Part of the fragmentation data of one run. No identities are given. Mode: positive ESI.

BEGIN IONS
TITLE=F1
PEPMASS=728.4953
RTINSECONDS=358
117.088 3
186.125 3
724.474 2
724.968 3
725.480 3
725.552 3
726.021 4
726.514 2
726.986 2
728.496 100
END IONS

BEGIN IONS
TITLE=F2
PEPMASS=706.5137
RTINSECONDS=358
108.082 100
117.088 92
137.104 91
175.131 82
204.151 55
233.173 82
262.195 62
291.216 44
703.461 44
703.528 61
END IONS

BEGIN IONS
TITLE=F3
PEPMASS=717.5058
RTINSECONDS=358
117.088 44
157.102 48
175.132 39
186.121 100
215.144 70
244.167 41
273.188 51
447.288 43
563.383 40
621.419 49
END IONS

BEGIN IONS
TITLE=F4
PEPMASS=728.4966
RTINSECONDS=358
117.087 3
175.133 4
273.198 2
621.420 3
725.454 3
725.528 3
726.005 3
726.474 2
726.513 3
728.496 100
END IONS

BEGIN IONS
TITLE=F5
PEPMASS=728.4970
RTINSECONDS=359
171.135 3
186.120 4
206.143 3
215.156 3
233.174 3
505.323 3
725.490 3
725.558 9
726.529 4
728.497 100
END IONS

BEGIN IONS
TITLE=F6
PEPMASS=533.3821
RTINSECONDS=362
137.110 4
177.131 5
223.117 6
281.296 29
282.279 100
283.289 7
283.311 6
299.308 29
531.381 14
533.381 79
END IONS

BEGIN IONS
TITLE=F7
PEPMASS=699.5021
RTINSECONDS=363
171.134 20
189.111 32
227.127 55
397.224 100
415.235 67
416.237 31
511.397 73
681.492 52
682.506 20
697.547 19
END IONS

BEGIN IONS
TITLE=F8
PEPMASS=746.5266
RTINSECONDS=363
115.073 68
117.088 50
175.131 64
186.124 62
215.147 100
233.175 52
273.184 95
302.208 69
621.424 47
744.850 84
END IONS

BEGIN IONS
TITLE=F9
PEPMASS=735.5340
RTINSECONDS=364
108.082 55
117.086 48
137.105 39
157.121 61
166.126 43
175.130 81
204.154 100
233.179 90
291.217 32
733.492 38
END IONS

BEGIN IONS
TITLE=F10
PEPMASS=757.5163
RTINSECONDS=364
117.087 3
233.175 4
737.499 3
754.559 3
754.627 3
755.033 4
755.472 2
755.543 5
755.581 8
757.516 100
END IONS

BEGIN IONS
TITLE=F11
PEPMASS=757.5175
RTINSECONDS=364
117.085 3
175.131 2
233.176 2
302.209 2
563.384 1
755.043 3
755.562 4
755.607 4
755.998 2
757.517 100
END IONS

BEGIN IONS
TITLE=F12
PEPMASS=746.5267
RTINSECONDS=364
117.087 43
157.101 36
175.131 39
186.123 100
215.145 74
244.169 48
273.186 40
447.290 59
563.378 31
744.842 32
END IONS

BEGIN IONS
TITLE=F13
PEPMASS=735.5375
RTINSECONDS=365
108.082 61
115.072 35
117.087 83
137.103 73
166.128 39
175.131 100
204.154 38
233.174 82
262.193 43
291.216 49
END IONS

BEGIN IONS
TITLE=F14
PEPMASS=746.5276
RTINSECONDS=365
117.089 54
175.131 68
186.123 87
215.144 100
244.167 69
273.187 47
447.295 46
505.334 59
679.463 41
746.537 48
END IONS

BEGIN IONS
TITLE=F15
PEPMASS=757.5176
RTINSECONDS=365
99.075 2
331.230 2
371.244 1
505.340 2
563.373 2
679.461 2
754.607 1
755.037 4
755.581 3
757.517 100
END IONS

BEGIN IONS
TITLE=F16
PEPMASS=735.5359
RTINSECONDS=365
99.078 30
101.093 34
108.083 63
117.088 71
137.104 52
166.125 30
175.132 100
195.148 23
204.153 35
233.175 90
END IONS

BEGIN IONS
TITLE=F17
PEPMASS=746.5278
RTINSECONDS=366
117.087 64
157.102 79
186.121 83
215.146 59
233.173 58
244.165 100
273.185 63
302.210 74
389.252 71
447.294 61
END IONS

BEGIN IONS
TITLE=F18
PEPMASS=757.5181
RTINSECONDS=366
99.077 2
117.087 3
175.134 4
337.104 2
447.291 3
679.459 2
754.529 2
755.038 4
755.551 4
757.518 100
END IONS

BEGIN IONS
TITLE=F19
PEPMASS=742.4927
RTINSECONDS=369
99.075 10
115.069 17
157.101 12
186.122 12
215.145 15
243.160 20
244.169 12
720.011 14
739.582 17
742.495 100
END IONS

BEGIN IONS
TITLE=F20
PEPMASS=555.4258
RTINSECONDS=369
199.174 5
277.219 7
384.331 4
423.197 5
539.440 5
552.374 26
552.886 4
553.384 10
553.437 12
555.424 100
END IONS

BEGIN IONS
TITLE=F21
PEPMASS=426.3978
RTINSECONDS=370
147.115 34
188.168 19
217.194 26
226.220 17
282.281 100
283.281 30
300.287 34
410.342 22
424.260 18
424.364 27
END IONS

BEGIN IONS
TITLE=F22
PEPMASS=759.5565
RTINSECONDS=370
99.077 12
101.087 11
115.071 13
117.088 27
337.104 20
338.108 8
757.510 35
757.585 9
758.016 20
759.561 100
END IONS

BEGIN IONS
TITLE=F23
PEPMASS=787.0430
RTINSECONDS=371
365.138 85
783.534 100
783.603 26
783.874 75
784.203 80
784.542 45
784.891 16
785.203 16
785.539 28
787.047 76
END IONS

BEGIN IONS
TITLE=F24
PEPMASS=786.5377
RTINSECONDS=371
365.137 11
783.102 5
783.545 15
783.585 19
783.870 16
784.217 13
784.542 11
784.591 5
784.879 7
786.539 100
END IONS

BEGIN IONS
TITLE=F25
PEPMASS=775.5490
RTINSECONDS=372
99.076 67
115.072 47
117.089 62
175.131 51
186.123 100
215.145 74
244.165 69
273.183 94
302.208 65
389.258 60
END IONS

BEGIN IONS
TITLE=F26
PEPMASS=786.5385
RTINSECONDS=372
117.081 4
215.146 3
365.142 11
783.575 8
783.870 16
784.061 4
784.205 10
784.543 6
784.605 4
786.539 100
END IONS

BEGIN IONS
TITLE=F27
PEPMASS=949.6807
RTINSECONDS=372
215.151 6
261.126 6
283.298 6
323.254 6
337.099 8
945.621 7
945.750 8
946.691 6
946.764 6
949.681 100
END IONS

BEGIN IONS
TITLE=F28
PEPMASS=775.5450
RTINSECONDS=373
117.088 72
157.104 46
175.132 50
186.122 84
215.145 93
233.174 36
244.167 80
273.187 100
302.208 49
621.417 39
END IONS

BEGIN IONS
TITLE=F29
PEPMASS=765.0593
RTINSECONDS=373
108.081 57
115.071 44
117.088 69
137.105 45
166.126 52
175.132 100
195.147 39
233.174 89
262.201 35
291.214 53
END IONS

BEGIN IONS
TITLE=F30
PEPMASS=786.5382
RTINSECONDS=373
273.192 3
365.142 3
588.535 3
783.542 10
783.873 9
784.054 4
784.210 6
784.553 4
784.602 4
786.538 100
END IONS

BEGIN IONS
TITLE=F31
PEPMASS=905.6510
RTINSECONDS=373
282.105 3
676.326 3
839.798 3
843.998 3
875.544 3
901.704 4
902.678 8
903.585 4
903.676 3
905.650 100
END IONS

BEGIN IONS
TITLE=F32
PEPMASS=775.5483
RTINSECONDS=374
117.088 45
157.102 34
186.122 100
215.145 43
233.174 33
244.163 64
273.187 52
302.207 32
389.258 36
563.385 35
END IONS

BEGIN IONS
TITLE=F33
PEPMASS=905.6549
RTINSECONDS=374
111.078 3
371.129 3
591.465 4
602.486 3
633.451 3
901.585 4
901.691 5
902.664 6
903.645 4
905.654 100
END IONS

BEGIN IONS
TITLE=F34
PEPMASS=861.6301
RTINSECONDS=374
441.299 10
442.313 5
452.015 3
787.053 4
857.571 3
858.567 4
858.667 4
859.569 9
859.630 7
861.626 100
END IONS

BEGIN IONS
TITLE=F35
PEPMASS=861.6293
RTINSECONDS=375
215.148 5
441.292 5
442.295 5
786.552 4
857.583 3
857.663 4
859.553 7
859.651 6
859.885 6
861.626 100
END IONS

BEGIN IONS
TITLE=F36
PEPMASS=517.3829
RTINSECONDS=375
169.120 8
215.148 11
223.085 9
233.115 56
261.148 8
285.053 9
291.210 8
373.356 9
459.288 11
517.385 100
END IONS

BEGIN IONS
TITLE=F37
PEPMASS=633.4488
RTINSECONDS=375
117.090 20
187.133 9
206.143 8
211.093 13
630.477 13
631.337 8
631.402 9
631.523 8
631.568 10
633.454 100
END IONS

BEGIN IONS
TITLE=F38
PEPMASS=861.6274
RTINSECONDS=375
365.136 3
786.533 4
787.036 3
857.570 3
857.676 3
858.564 3
859.280 3
859.583 4
859.623 4
861.624 100
END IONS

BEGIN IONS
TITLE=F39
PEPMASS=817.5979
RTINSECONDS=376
115.072 6
117.088 7
392.009 5
813.612 6
814.569 7
815.520 11
815.625 6
815.867 13
816.039 5
817.605 100
END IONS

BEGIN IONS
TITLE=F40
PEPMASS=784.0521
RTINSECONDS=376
157.118 34
159.133 31
186.124 38
233.177 29
365.140 38
780.633 36
781.567 29
781.630 37
782.547 29
784.061 100
END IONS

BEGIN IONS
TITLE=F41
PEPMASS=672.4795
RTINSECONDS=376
99.076 17
108.080 21
115.071 19
117.087 13
166.126 30
233.174 13
339.223 11
507.420 13
669.527 100
670.522 84
END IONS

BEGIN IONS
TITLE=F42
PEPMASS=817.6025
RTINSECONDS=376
117.090 2
157.114 2
175.133 2
813.523 3
814.506 2
814.584 4
815.523 8
815.594 6
815.853 3
817.599 100
END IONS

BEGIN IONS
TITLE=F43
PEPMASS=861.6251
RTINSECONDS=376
390.249 3
560.331 4
772.009 4
786.534 4
858.593 4
858.688 5
859.503 3
859.549 4
859.670 4
861.624 100
END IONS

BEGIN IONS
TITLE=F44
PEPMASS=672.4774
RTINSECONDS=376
89.055 17
117.088 54
137.103 32
157.122 23
244.164 19
340.233 24
485.327 16
507.424 25
669.518 100
670.527 89
END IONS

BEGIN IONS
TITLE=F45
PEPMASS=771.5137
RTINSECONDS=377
117.088 44
157.119 25
175.131 47
186.124 28
215.143 30
233.176 32
244.166 28
505.332 28
769.679 55
771.514 100
END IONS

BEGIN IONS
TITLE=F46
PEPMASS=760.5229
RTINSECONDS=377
87.040 51
108.083 42
115.072 74
117.087 94
137.104 45
166.125 58
175.131 96
204.153 33
233.175 100
659.470 26
END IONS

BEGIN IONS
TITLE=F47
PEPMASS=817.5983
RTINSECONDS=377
159.134 3
175.133 3
321.308 3
429.098 4
493.346 5
814.543 3
815.558 8
815.858 3
816.058 3
817.599 100
END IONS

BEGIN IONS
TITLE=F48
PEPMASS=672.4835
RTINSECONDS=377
108.082 23
115.071 23
157.120 23
175.133 28
205.194 28
339.224 23
425.379 47
507.421 27
669.523 100
670.526 82
END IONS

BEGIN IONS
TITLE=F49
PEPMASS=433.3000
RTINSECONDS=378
178.995 14
194.992 17
197.010 15
210.991 10
213.008 17
214.985 10
229.000 15
267.089 12
281.106 12
433.300 100
END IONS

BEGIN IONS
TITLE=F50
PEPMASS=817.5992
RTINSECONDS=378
99.075 3
117.086 3
234.180 2
269.188 2
299.063 3
342.721 2
355.067 3
815.554 7
816.057 7
817.602 100
END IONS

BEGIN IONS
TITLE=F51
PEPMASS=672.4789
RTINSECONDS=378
108.083 28
117.088 35
137.101 25
166.127 50
186.123 25
195.146 25
425.380 32
505.323 25
669.523 100
670.531 74
END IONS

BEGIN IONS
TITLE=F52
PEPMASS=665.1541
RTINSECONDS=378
108.082 50
117.088 100
137.103 31
175.130 64
233.171 36
494.365 26
662.463 54
662.961 25
663.460 51
663.509 25
END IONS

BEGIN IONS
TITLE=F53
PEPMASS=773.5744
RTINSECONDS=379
117.088 7
186.123 8
215.145 8
244.166 7
273.187 8
769.676 11
771.515 16
771.830 6
772.019 12
773.574 100
END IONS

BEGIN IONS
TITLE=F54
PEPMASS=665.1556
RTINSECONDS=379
117.088 100
137.103 33
175.130 87
233.174 51
291.216 18
495.261 22
607.385 23
662.457 55
662.958 40
663.462 65
END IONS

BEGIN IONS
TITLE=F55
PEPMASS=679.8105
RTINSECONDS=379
157.118 13
233.182 20
244.164 28
337.106 57
365.137 100
366.138 23
379.241 13
380.239 16
409.269 13
496.331 14
END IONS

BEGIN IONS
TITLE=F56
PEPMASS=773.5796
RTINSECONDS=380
101.092 4
117.088 5
175.132 4
273.185 4
770.675 9
771.498 13
771.672 5
771.835 5
772.009 7
773.576 100
END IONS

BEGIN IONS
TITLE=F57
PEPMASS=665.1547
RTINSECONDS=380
99.076 88
108.083 41
117.089 100
118.091 44
137.104 73
166.126 42
175.131 82
233.176 51
662.471 100
663.459 51
END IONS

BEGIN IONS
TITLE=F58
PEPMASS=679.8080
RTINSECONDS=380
217.183 20
337.103 53
365.135 100
366.141 21
409.769 23
438.289 18
467.320 21
496.837 18
676.952 18
677.454 32
END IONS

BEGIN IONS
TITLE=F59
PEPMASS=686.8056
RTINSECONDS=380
99.073 7
101.093 7
108.085 8
117.090 9
133.096 6
137.108 6
175.131 13
683.521 6
683.557 7
686.802 100
END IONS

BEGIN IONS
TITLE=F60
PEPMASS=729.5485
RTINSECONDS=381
117.087 14
166.127 5
175.132 7
195.803 6
196.139 6
215.146 6
273.186 6
389.250 6
685.438 4
729.549 100
END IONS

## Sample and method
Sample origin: Homo sapiens
MS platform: maXis
Run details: material: skin; clinical group: healthy
Project: DrugMetabolism
Keywords: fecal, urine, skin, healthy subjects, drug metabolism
